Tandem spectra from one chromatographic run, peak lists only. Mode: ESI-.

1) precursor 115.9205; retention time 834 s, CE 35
                 M/Z    RelativeIntensity
-----------------------------------------
             73.0292                    2
             99.9254                    5
            100.9257                    1
            115.9204                  100

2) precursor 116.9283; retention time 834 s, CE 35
                 M/Z    RelativeIntensity
-----------------------------------------
             73.0293                    7
             74.0244                    1
             99.9254                    4
            100.9256                    2
            116.9283                  100

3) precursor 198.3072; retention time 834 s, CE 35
                 M/Z    RelativeIntensity
-----------------------------------------
             74.0245                    5
            160.8415                   36
            162.8385                  100

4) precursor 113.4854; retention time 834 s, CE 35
                 M/Z    RelativeIntensity
-----------------------------------------
             68.9955                  100

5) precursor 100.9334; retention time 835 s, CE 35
                 M/Z    RelativeIntensity
-----------------------------------------
             99.9252                    2
            100.9333                  100

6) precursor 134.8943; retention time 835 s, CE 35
                 M/Z    RelativeIntensity
-----------------------------------------
             63.0056                    1
             75.0085                    2
             99.9254                    1
            134.8943                  100

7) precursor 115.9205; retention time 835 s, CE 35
                 M/Z    RelativeIntensity
-----------------------------------------
             73.0293                    3
             99.9254                    5
            100.9254                    1
            115.9204                  100

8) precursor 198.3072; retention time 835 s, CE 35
                 M/Z    RelativeIntensity
-----------------------------------------
            160.8415                   36
            162.8385                  100

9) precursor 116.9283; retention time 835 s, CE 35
                 M/Z    RelativeIntensity
-----------------------------------------
             73.0293                    7
             74.0245                    1
             99.9255                    5
            100.9256                    2
            116.9284                  100

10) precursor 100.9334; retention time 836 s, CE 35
                 M/Z    RelativeIntensity
-----------------------------------------
             83.9305                    1
            100.9333                  100

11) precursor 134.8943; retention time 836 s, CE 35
                 M/Z    RelativeIntensity
-----------------------------------------
             63.0056                    1
             75.0085                    1
             99.9254                    1
            134.8943                  100

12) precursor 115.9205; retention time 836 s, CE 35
                 M/Z    RelativeIntensity
-----------------------------------------
             73.0293                    2
             99.9254                    5
            100.9257                    1
            115.9204                  100

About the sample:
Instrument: Thermo Orbitrap Exploris 480
Run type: pooled QC
This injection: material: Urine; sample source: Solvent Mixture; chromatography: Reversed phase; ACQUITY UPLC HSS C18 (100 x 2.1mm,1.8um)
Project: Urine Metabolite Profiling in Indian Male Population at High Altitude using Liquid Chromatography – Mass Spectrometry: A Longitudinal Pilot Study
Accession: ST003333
